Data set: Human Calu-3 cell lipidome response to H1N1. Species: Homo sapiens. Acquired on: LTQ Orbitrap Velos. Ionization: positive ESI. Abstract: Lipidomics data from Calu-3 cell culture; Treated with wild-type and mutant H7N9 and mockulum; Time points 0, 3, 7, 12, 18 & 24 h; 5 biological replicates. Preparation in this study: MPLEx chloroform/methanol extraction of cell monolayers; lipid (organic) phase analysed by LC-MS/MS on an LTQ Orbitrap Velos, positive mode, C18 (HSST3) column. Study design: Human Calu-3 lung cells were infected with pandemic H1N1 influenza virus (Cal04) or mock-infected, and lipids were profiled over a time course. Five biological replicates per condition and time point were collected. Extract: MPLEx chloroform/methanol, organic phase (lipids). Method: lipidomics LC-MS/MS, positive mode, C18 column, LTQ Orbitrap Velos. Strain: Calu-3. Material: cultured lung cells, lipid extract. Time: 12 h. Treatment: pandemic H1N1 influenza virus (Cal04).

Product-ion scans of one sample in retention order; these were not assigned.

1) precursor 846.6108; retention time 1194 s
562.1809 | 5
564.3024 | 10
596.2908 | 5
608.1204 | 4
618.1785 | 6
639.6073 | 6
660.9596 | 6
661.7272 | 100
679.6044 | 4
709.8217 | 4
759.9736 | 10
761.4716 | 7
785.6394 | 4
786.5101 | 8
818.5040 | 6
828.5640 | 23
829.5430 | 7
846.6025 | 25

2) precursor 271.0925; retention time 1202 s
181.0322 | 2
193.8957 | 1
209.9533 | 1
213.9074 | 1
229.9217 | 1
230.9254 | 1
231.9188 | 10
241.9150 | 3
242.0681 | 1
243.0590 | 3
271.0898 | 100

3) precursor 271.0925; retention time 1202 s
159.0934 | 6
169.0855 | 5
182.1202 | 4
190.7721 | 6
201.1171 | 6
207.2465 | 35
211.1622 | 16
214.2249 | 18
215.1671 | 11
221.2015 | 16
225.1342 | 23
229.2237 | 12
230.2577 | 8
235.1618 | 14
239.2308 | 19
243.2756 | 7
253.2325 | 100
254.1458 | 41

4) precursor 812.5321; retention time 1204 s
207.9554 | 96
454.4146 | 4
528.2745 | 4
605.5908 | 79
627.6498 | 48
645.5344 | 16
714.5143 | 29
715.1516 | 13
725.6144 | 100
727.1168 | 4
753.5406 | 3
754.7557 | 3
782.5944 | 6
794.5087 | 3
795.6104 | 5
796.7694 | 8
803.3774 | 4
804.9899 | 4

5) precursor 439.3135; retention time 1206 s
129.0057 | 8
211.1594 | 8
212.9527 | 7
217.1239 | 7
245.2497 | 13
324.9486 | 42
327.0892 | 32
354.9380 | 7
365.2504 | 10
379.2470 | 22
380.1111 | 14
381.1397 | 13
392.1239 | 7
395.3061 | 20
408.8768 | 12
417.7886 | 10
421.2845 | 100
422.4104 | 26

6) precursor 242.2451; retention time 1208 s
85.0971 | 3
116.0957 | 6
134.9917 | 4
142.0394 | 3
159.2035 | 5
166.1195 | 6
179.0760 | 3
182.1514 | 11
183.1357 | 4
184.1476 | 12
191.0760 | 4
201.2426 | 5
202.0662 | 2
206.2419 | 36
207.1710 | 6
214.1888 | 10
224.1889 | 100
225.1695 | 67

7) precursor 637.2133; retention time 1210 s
113.0588 | 23
169.0454 | 16
184.0714 | 32
185.0798 | 9
197.0766 | 24
337.0197 | 46
381.1478 | 22
393.0819 | 54
427.2718 | 13
449.2829 | 10
463.2971 | 56
469.1088 | 19
477.3109 | 14
491.3274 | 59
499.0800 | 10
525.1725 | 83
578.6030 | 9
581.2360 | 100

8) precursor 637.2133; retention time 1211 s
305.7982 | 2
427.3254 | 3
463.3522 | 13
477.4674 | 4
481.2674 | 2
491.3181 | 20
525.2914 | 4
552.0967 | 4
579.3180 | 3
581.2418 | 100
591.3476 | 2
593.2033 | 2
601.6974 | 2
605.3927 | 3
618.6273 | 2
619.6346 | 8
620.5259 | 9

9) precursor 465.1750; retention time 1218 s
258.9748 | 2
331.0161 | 5
377.1490 | 2
387.1585 | 60
387.7925 | 2
406.9743 | 2
409.0998 | 59
433.1418 | 100
447.4735 | 5

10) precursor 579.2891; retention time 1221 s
117.0087 | 14
147.0188 | 7
147.1151 | 35
163.0136 | 11
279.0149 | 13
279.1117 | 8
297.0252 | 9
309.0257 | 17
327.0357 | 20
342.9864 | 6
372.9952 | 12
391.0065 | 100
409.1119 | 11
441.3493 | 28
465.1734 | 11
467.0341 | 14
523.0975 | 30
549.1500 | 11

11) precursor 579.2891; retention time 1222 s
279.0409 | 7
335.1659 | 5
391.0449 | 26
409.1523 | 7
441.3910 | 13
449.4366 | 5
465.1690 | 100
467.0280 | 19
494.0139 | 4
519.2869 | 11
521.3876 | 18
523.1752 | 55
524.1488 | 8
543.2535 | 5
549.1784 | 14
560.6905 | 6
561.4164 | 20
562.3149 | 7

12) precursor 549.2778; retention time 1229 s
110.0921 | 3
120.9645 | 2
184.0710 | 29
185.0741 | 5
188.8002 | 2
189.9846 | 3
207.9956 | 29
209.0011 | 3
341.3019 | 4
342.3040 | 18
377.9526 | 2
394.1151 | 2
417.3956 | 2
444.2502 | 20
460.9476 | 3
461.2580 | 14
462.2616 | 100
531.2807 | 3

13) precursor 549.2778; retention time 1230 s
184.0334 | 27
207.9327 | 8
443.2481 | 21
444.1768 | 100
445.0981 | 14
461.2804 | 26
462.3338 | 76
473.2737 | 9
489.3844 | 16
491.2858 | 21
493.3337 | 10
513.1994 | 10
514.3214 | 24
530.4604 | 8
531.4003 | 83
532.2031 | 17
540.4618 | 10
541.2883 | 16

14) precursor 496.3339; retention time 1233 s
104.0996 | 5
184.0524 | 29
410.8986 | 2
478.3411 | 100
479.3349 | 18
487.6808 | 4

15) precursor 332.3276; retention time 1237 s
187.1156 | 7
195.2035 | 7
208.8571 | 7
212.1336 | 8
222.0871 | 7
232.8045 | 12
240.2573 | 97
246.0598 | 5
249.2229 | 5
272.1849 | 9
286.3206 | 12
287.0825 | 9
290.2743 | 100
291.1311 | 13
298.1417 | 5
314.2304 | 54
315.1610 | 44
315.8910 | 6

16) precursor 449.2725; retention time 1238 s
175.0652 | 11
213.0813 | 9
221.2202 | 7
231.1427 | 7
242.9279 | 100
255.1670 | 87
291.2884 | 7
363.8650 | 7
375.1918 | 14
391.2806 | 10
393.1975 | 46
403.4929 | 9
405.1721 | 17
417.2697 | 34
419.4042 | 11
431.3169 | 66
432.2527 | 17
440.3531 | 11

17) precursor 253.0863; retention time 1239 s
111.0711 | 5
125.1654 | 5
135.1229 | 3
151.0776 | 6
165.0745 | 4
169.0260 | 4
174.9888 | 4
177.0792 | 8
179.0931 | 10
193.0081 | 33
195.0073 | 82
196.2070 | 3
207.1957 | 12
210.9832 | 56
217.0955 | 35
225.1503 | 7
235.1216 | 100
236.1429 | 5

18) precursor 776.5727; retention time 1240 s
184.0497 | 7
392.2173 | 7
424.0434 | 17
465.3929 | 7
504.2594 | 10
516.4087 | 11
590.5481 | 8
591.5252 | 100
615.6896 | 16
635.6626 | 17
648.3677 | 13
656.6564 | 8
690.6981 | 8
731.9648 | 14
744.4581 | 7
758.6086 | 13
759.5363 | 16
762.8424 | 7

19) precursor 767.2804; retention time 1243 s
359.0426 | 3
399.0735 | 55
415.1042 | 26
417.0840 | 5
433.1146 | 100
443.1101 | 3
456.1301 | 2
767.2804 | 82

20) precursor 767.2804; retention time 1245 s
399.0849 | 30
415.0780 | 100
433.1753 | 4

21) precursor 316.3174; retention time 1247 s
117.0890 | 62
118.1521 | 60
154.1969 | 7
183.2006 | 6
191.2303 | 12
192.9424 | 18
195.0845 | 10
231.1242 | 7
253.2994 | 11
255.2225 | 9
270.1858 | 10
274.1342 | 8
275.1746 | 17
281.1931 | 16
288.2701 | 17
298.3024 | 100
299.1919 | 76
307.2155 | 14

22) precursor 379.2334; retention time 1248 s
250.0294 | 36
361.4314 | 17
362.1992 | 100

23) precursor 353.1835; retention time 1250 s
83.0394 | 48
156.1487 | 9
159.0631 | 50
211.0136 | 14
215.0737 | 34
219.1500 | 6
223.1314 | 10
227.1421 | 7
233.1232 | 10
265.2805 | 8
279.2240 | 6
281.2793 | 22
293.1013 | 10
297.1225 | 38
307.3081 | 7
317.2149 | 19
335.3701 | 100
336.3483 | 23

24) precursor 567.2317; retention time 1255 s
309.2816 | 12
323.9196 | 14
380.1795 | 12
429.3919 | 17
449.3057 | 15
482.3523 | 15
503.7059 | 16
504.4341 | 18
506.3638 | 15
507.3214 | 18
509.3466 | 44
510.6700 | 14
521.4900 | 15
522.4327 | 15
531.3849 | 15
548.6454 | 28
549.3592 | 100
550.2642 | 23

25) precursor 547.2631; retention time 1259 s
403.2665 | 6
416.9423 | 6
427.2621 | 6
435.2734 | 7
443.4207 | 6
485.5264 | 9
487.2171 | 8
488.2664 | 5
489.2322 | 17
490.3545 | 26
491.2443 | 100
506.1994 | 7
512.4490 | 7
519.2323 | 6
528.3928 | 9
529.4176 | 98
530.3312 | 67
531.3109 | 6

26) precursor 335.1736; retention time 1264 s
193.0224 | 2
205.0583 | 4
213.1251 | 8
215.0919 | 8
222.9713 | 18
243.1277 | 43
249.1308 | 3
271.1584 | 43
277.1037 | 12
279.0311 | 100
281.0857 | 8
305.1833 | 4
317.2916 | 3
335.1702 | 6

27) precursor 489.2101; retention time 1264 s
117.0087 | 3
147.0189 | 16
165.0291 | 5
241.0596 | 3
321.0251 | 62
377.0874 | 100
433.1490 | 17
489.2105 | 23

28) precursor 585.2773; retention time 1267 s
97.0751 | 100
101.9016 | 4
134.1422 | 4
135.8624 | 4
144.8589 | 4
158.0872 | 4
173.9714 | 4
176.8640 | 4
272.8751 | 4
373.8701 | 4
382.7088 | 4
425.8462 | 4
465.2866 | 5
473.1378 | 4
483.5139 | 4
499.2101 | 8
512.6730 | 4

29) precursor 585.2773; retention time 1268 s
371.2400 | 9
372.3272 | 9
440.3904 | 8
455.2749 | 8
481.1176 | 7
483.4172 | 8
487.7156 | 7
499.1271 | 8
501.4519 | 8
509.8423 | 7
524.9728 | 17
526.0364 | 13
527.5556 | 19
542.6089 | 7
554.7355 | 8
566.5173 | 13
567.4159 | 100
568.4774 | 40

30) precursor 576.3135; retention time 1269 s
413.3921 | 4
423.3796 | 7
433.0987 | 100
433.9940 | 6
441.4155 | 5
478.7078 | 5
489.2976 | 5
491.2326 | 5
513.3992 | 6
516.3975 | 5
517.4277 | 6
518.3339 | 7
520.3245 | 6
531.2678 | 31
557.2933 | 5
558.5523 | 21
559.3680 | 65
567.8404 | 5

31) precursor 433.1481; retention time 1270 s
215.1383 | 5
223.0844 | 3
244.9472 | 4
271.1368 | 5
279.0683 | 14
321.0130 | 15
335.1534 | 47
377.0710 | 100
424.8667 | 2

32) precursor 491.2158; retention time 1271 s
147.0195 | 2
182.9693 | 2
219.8274 | 2
266.8255 | 2
284.8032 | 2
321.0251 | 5
322.0286 | 9
323.0316 | 12
340.8382 | 2
377.0876 | 5
378.0902 | 31
379.0926 | 53
405.1480 | 2
409.6606 | 2
433.1403 | 2
434.1530 | 10
435.1543 | 32
491.2151 | 100

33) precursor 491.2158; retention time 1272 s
283.2798 | 3
377.0965 | 3
378.1478 | 10
379.0849 | 24
406.0519 | 3
433.1765 | 4
434.2629 | 25
435.1498 | 100
473.3209 | 8
475.0066 | 9

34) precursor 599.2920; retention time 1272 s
309.3030 | 17
373.1444 | 18
454.3876 | 18
470.2782 | 94
514.1819 | 14
526.4399 | 45
539.3904 | 16
541.1057 | 16
542.1901 | 14
553.3900 | 28
554.3641 | 14
555.1999 | 22
557.4836 | 14
563.2751 | 15
573.1019 | 18
581.3076 | 100
582.4001 | 48
590.9016 | 52

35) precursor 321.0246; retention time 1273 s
135.1295 | 3
147.0568 | 100
165.1444 | 8
175.0853 | 6
209.0180 | 2
223.0429 | 23
239.0345 | 4
241.1224 | 51
254.9992 | 19
275.2860 | 4
285.3067 | 2
302.2881 | 5
303.2064 | 12

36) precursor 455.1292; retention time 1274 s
157.0349 | 33
213.1068 | 72
225.1886 | 15
338.0757 | 13
343.1199 | 18
370.3701 | 17
373.2167 | 15
385.3742 | 19
395.4128 | 29
397.4582 | 13
399.2928 | 14
413.4583 | 13
425.3284 | 14
436.3772 | 29
437.4293 | 92
438.4066 | 39
446.8083 | 100
447.4521 | 23

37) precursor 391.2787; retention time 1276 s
113.1472 | 13
148.8820 | 42
166.9972 | 16
171.0356 | 7
195.0336 | 4
251.0475 | 6
261.2194 | 9
279.1480 | 100
281.3524 | 6
293.2382 | 9
303.1570 | 3
313.1374 | 3
315.2541 | 3
327.3784 | 7
331.0698 | 12
348.7303 | 8
373.2133 | 29
381.8771 | 8

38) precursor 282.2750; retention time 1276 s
95.1266 | 2
109.0241 | 3
121.1189 | 3
129.1197 | 3
135.1332 | 5
149.1527 | 8
158.9010 | 2
170.1890 | 7
177.1068 | 3
198.1514 | 3
211.2171 | 10
236.2912 | 2
246.1921 | 2
247.1305 | 49
252.2013 | 100
253.0648 | 2
265.1871 | 80

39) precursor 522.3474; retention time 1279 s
104.1059 | 42
159.0632 | 2
184.0711 | 100
339.2854 | 2
495.0700 | 4
504.3384 | 10
522.3483 | 33

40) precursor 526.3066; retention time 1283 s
327.2323 | 10
341.2997 | 21
421.3619 | 8
508.2857 | 100
509.4102 | 94
517.6835 | 2

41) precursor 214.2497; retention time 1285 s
50.9355 | 3
97.1141 | 4
111.0122 | 8
122.9872 | 4
127.1312 | 4
138.0852 | 9
154.1064 | 12
158.0649 | 100
168.1050 | 5
172.0280 | 2
178.1702 | 4
196.0697 | 48
197.1839 | 23
207.0966 | 5

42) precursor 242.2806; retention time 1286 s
99.0995 | 9
110.1335 | 4
138.0160 | 10
141.8352 | 6
169.0063 | 12
171.0851 | 17
184.0048 | 6
196.1940 | 6
198.0968 | 5
200.0803 | 14
201.2271 | 20
201.9892 | 8
206.1260 | 8
207.2001 | 14
211.1776 | 11
215.1776 | 6
224.1446 | 100
225.1949 | 44

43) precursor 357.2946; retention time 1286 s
95.0846 | 5
105.0326 | 4
106.8803 | 4
115.0378 | 77
161.1029 | 3
227.9263 | 4
267.9643 | 15
268.9926 | 10
285.0073 | 8
286.0071 | 7
287.0037 | 35
288.0045 | 5
289.9936 | 4
296.2915 | 100
316.8549 | 38
326.8527 | 10
339.2296 | 7
339.2610 | 5

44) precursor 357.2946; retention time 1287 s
166.9957 | 10
183.0260 | 15
191.1645 | 14
196.0427 | 14
233.1014 | 10
245.2404 | 63
252.8840 | 10
268.8292 | 21
270.0586 | 11
282.1034 | 15
287.2612 | 10
296.3669 | 98
301.1012 | 15
325.3003 | 21
329.3342 | 14
339.2531 | 100
340.0587 | 10
350.8800 | 12

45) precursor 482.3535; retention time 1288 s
104.1060 | 100
124.9984 | 3
184.0711 | 16
482.3540 | 37

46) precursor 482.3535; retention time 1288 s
104.0536 | 94
184.0551 | 2
283.0739 | 4
423.3959 | 2
464.3829 | 4
465.3625 | 100
466.0126 | 4
473.9666 | 2

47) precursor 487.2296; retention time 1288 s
151.0502 | 3
217.0962 | 38
235.1067 | 100
281.0669 | 73
431.1698 | 3
487.2318 | 41

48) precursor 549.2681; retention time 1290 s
104.1059 | 26
143.0620 | 9
147.9181 | 7
150.8400 | 8
167.9883 | 7
175.9233 | 7
184.0708 | 100
184.7894 | 8
185.0743 | 18
195.0027 | 8
207.9960 | 12
342.3033 | 21
377.0779 | 7
444.2529 | 12
461.2647 | 13
462.2620 | 52
478.6698 | 8
531.3516 | 10

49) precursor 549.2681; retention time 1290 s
184.0668 | 23
208.0338 | 12
429.1979 | 14
433.1795 | 14
434.2456 | 12
437.3949 | 8
443.3169 | 38
444.2352 | 66
461.2992 | 35
462.3578 | 50
473.4250 | 9
489.3841 | 8
491.1097 | 15
519.5928 | 12
530.5123 | 67
531.4013 | 100
532.4056 | 21
540.8349 | 40

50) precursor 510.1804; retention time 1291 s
184.0696 | 30
272.2530 | 8
279.2716 | 10
280.1407 | 11
320.9874 | 8
322.0359 | 7
335.1716 | 8
336.2243 | 41
338.3525 | 9
398.1108 | 12
449.7238 | 6
453.2382 | 20
454.1349 | 100
455.1678 | 8
465.4126 | 16
492.3667 | 47
493.3966 | 25
501.9823 | 15

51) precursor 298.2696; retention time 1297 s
88.0548 | 41
123.0665 | 3
149.1199 | 3
170.1510 | 3
210.0814 | 3
211.2100 | 9
220.1748 | 8
237.2060 | 5
245.2501 | 4
250.2921 | 3
251.2865 | 5
253.1941 | 4
262.2810 | 8
263.2351 | 66
268.2921 | 21
280.2279 | 73
281.2394 | 100
282.1148 | 4

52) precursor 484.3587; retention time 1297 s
104.1059 | 100
105.1091 | 34
106.1095 | 4
124.9984 | 4
184.0710 | 21
185.0744 | 11
186.0756 | 7
484.3603 | 29

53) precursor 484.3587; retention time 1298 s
104.0639 | 100
105.0692 | 36
184.1738 | 5
399.2158 | 4
424.1993 | 6
426.4335 | 2
439.5054 | 2
441.3948 | 3
448.7401 | 2
465.3979 | 5
466.4179 | 26
467.3580 | 51

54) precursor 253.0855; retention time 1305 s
85.0786 | 4
109.1338 | 11
121.1389 | 4
133.0454 | 3
151.1556 | 7
155.0173 | 5
168.9498 | 6
175.0270 | 13
177.0244 | 11
179.1389 | 4
192.9543 | 34
195.0198 | 84
197.0351 | 4
207.2289 | 10
210.9657 | 74
217.2002 | 28
221.1696 | 4
235.1939 | 100

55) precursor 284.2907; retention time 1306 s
68.0313 | 6
123.0633 | 5
140.0928 | 5
153.1685 | 6
174.1292 | 6
196.1495 | 5
202.0608 | 8
220.2603 | 8
224.1366 | 13
239.1560 | 9
240.0737 | 6
242.1516 | 9
248.1485 | 18
249.3056 | 31
252.2055 | 7
254.2299 | 48
266.2399 | 100
267.0664 | 13

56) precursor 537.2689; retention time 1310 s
167.1216 | 6
193.0757 | 21
217.0307 | 3
223.1225 | 4
281.0656 | 5
282.0610 | 4
295.1117 | 41
297.1347 | 12
309.2131 | 5
311.2628 | 5
313.0880 | 13
321.1172 | 13
399.2170 | 100
417.2121 | 11
479.3301 | 3
504.2219 | 11
519.3738 | 15
520.1878 | 28

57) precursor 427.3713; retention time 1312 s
111.0124 | 4
129.0152 | 11
141.0666 | 2
269.1261 | 100
287.1590 | 29
367.0778 | 3
409.2689 | 11
410.3103 | 3

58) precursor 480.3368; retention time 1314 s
104.0242 | 13
125.0110 | 1
146.9585 | 1
180.9530 | 11
183.9586 | 6
240.0101 | 19
272.9270 | 10
273.9438 | 4
339.1978 | 9
417.3936 | 1
421.1900 | 2
424.1193 | 1
448.2824 | 1
461.1801 | 1
462.2720 | 17
463.3325 | 2
471.2873 | 1
480.3430 | 100

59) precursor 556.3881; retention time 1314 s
104.1060 | 100
184.0711 | 20
229.1406 | 6
283.2598 | 6
556.3908 | 38

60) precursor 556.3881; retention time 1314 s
184.0790 | 13
229.0675 | 42
274.2011 | 7
283.3341 | 88
371.1540 | 20
415.4049 | 15
441.2805 | 7
469.4123 | 8
495.5059 | 10
496.3719 | 32
497.2284 | 33
498.3835 | 16
510.4478 | 10
521.3237 | 12
538.2895 | 41
539.4033 | 100
547.4266 | 18
548.0891 | 16
